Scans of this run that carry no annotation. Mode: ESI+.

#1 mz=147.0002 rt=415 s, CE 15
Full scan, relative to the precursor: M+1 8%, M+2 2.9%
Major (> 10 %) | 78.885 109.935 144.532

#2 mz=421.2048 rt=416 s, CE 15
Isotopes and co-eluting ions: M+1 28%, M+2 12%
Major (> 10 %) | 94.061 112.075 139.065 165.009 178.110 189.047 196.078 224.114 256.927 278.169 362.132 362.140 363.136 376.830

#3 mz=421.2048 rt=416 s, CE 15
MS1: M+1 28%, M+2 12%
Major (> 10 %) | 82.060 98.053 171.927 178.107 189.040 206.100 224.111 225.118 232.043 248.295 328.156 362.137 363.133 421.201

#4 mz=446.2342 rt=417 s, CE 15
Major (> 10 %) | 117.129 164.095 165.079 221.112 222.133 249.139 276.280 326.308 387.167 388.149 388.166 389.156 390.156 410.171

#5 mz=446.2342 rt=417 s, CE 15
Major (> 10 %) | 165.078 222.133 267.151 387.165 388.149 389.152 446.232
Minor (≤ 10 %) | 95.079 249.143 268.134 361.313 375.233 390.151 390.159

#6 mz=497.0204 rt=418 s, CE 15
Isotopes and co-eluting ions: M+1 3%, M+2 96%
Major (> 10 %) | 72.028 109.929 117.089 147.809 162.119 238.120 258.251 327.138 390.340 434.036 454.813 462.512 462.674 492.680

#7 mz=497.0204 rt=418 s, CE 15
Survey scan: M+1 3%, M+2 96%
Major (> 10 %) | 99.063 173.199 189.046 302.953 357.823 383.689 386.697 415.893 426.032 439.236 456.548 464.123 474.409 482.170

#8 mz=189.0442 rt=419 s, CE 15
Major (> 10 %) | 57.008 74.091 102.926 133.002 134.071 139.114 147.000 147.005 153.082 154.072 168.852 182.904 185.961 189.043

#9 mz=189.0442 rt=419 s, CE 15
Major (> 10 %) | 76.997 135.083 146.999
Minor (≤ 10 %) | 69.028

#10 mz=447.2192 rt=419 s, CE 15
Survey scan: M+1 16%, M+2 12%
Major (> 10 %) | 165.080 222.133 250.123 307.875 387.163 388.149 389.152 447.217
Minor (≤ 10 %) | 82.070 223.133 268.134 380.102 383.428 390.146

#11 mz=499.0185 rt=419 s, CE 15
Major (> 10 %) | 102.954 112.067 164.911 176.084 189.044 218.158 234.018 310.099 399.431 412.201 444.181 444.193 446.039 481.238

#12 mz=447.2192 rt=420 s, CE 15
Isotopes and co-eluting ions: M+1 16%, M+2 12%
Major (> 10 %) | 165.079 194.103 222.132 250.147 387.160 387.168 388.149 388.167 389.147 390.147 447.223
Minor (≤ 10 %) | 136.101 171.993 388.176

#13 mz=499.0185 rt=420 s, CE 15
Major (> 10 %) | 136.058 179.102 181.025 189.043 274.189 305.106 330.407 361.188 363.086 440.195 441.172 444.171 444.187 463.957

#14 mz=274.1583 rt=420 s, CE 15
Major (> 10 %) | 67.912 72.076 74.085 78.981 84.002 114.886 155.087 178.109 188.093 198.101 202.004 207.054 234.094 247.848

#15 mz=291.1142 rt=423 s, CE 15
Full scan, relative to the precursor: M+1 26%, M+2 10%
Major (> 10 %) | 103.053 125.099 127.882 136.101 167.879 171.104 189.044 211.250 246.766 258.117 261.150 285.702 288.696 291.115

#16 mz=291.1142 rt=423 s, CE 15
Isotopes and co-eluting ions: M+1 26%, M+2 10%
Major (> 10 %) | 93.065 108.074 125.099 136.829 137.099 147.002 171.102 173.014 177.040 180.060 186.080 244.070 269.755 291.113

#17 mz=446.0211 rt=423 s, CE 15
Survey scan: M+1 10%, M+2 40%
Major (> 10 %) | 137.085 165.080 222.133 387.166 388.148 389.152
Minor (≤ 10 %) | 97.095 164.094 180.093 189.045 224.079 254.719 347.906 354.139

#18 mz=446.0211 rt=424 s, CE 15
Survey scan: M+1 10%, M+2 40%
Major (> 10 %) | 165.081 222.135 387.165 388.148 388.171 389.153
Minor (≤ 10 %) | 95.078 194.104 223.138 224.079 247.129 249.145 321.162 334.764

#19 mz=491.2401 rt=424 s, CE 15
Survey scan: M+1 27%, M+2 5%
Major (> 10 %) | 163.102 276.137 294.147 432.173 433.169 433.179 491.237
Minor (≤ 10 %) | 121.057 133.939 257.835 332.831 344.358 394.677 400.381

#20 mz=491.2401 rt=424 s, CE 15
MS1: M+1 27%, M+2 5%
Major (> 10 %) | 103.050 432.172 433.164 433.181 491.241
Minor (≤ 10 %) | 128.172 138.082 148.003 206.100 219.086 273.110 294.154 414.164 434.175

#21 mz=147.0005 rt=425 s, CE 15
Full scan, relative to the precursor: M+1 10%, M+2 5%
Major (> 10 %) | 60.020 69.033 69.958 80.982 90.101 96.888 103.076 104.086 105.047 106.917 113.957 129.931

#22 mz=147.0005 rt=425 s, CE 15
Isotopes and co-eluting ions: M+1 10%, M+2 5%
Major (> 10 %) | 70.511 76.503 112.597 118.679 141.567

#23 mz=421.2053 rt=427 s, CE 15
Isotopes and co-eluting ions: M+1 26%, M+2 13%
Major (> 10 %) | 112.070 138.044 138.085 154.114 196.116 224.106 224.112 225.110 321.123 362.134 363.136 364.145 372.707 408.147

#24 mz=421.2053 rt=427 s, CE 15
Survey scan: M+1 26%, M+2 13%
Major (> 10 %) | 110.053 139.068 224.110 362.136 363.142
Minor (≤ 10 %) | 112.069 121.056 196.083 225.115 226.120 274.089 344.125 363.126 365.142

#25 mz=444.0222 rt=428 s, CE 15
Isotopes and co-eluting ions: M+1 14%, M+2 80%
Major (> 10 %) | 204.120 222.132 387.167 388.150 389.149
Minor (≤ 10 %) | 146.085 164.095 239.750 268.137 271.998 292.241 358.297 388.170 410.159

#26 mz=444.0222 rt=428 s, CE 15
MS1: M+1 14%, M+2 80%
Major (> 10 %) | 110.054 165.080 222.132 385.148 387.166 388.150 388.167 389.142 389.154
Minor (≤ 10 %) | 187.031 189.046 321.807 338.987 357.949

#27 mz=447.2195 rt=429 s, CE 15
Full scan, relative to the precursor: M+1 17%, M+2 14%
Major (> 10 %) | 97.094 163.114 206.973 222.132 223.135 268.134 334.770 387.167 388.150 389.150 390.142 403.666 447.215
Minor (≤ 10 %) | 165.076

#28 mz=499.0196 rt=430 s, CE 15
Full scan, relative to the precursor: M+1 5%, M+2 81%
Major (> 10 %) | 105.124 164.063 222.133 236.754 255.047 258.982 306.705 387.303 437.767 440.185 443.199 444.169 473.958 485.794

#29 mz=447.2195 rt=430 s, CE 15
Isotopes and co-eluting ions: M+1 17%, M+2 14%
Major (> 10 %) | 222.133 387.164 388.150 388.170 389.147 389.158 390.158 447.223
Minor (≤ 10 %) | 120.076 137.087 164.096 223.139 249.139 327.975

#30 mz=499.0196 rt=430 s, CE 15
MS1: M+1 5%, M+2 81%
Major (> 10 %) | 175.983 191.041 217.114 222.133 297.184 324.156 377.093 387.165 402.446 405.030 444.167 444.181 457.989 490.866

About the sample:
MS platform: Waters SYNAPT G2-S
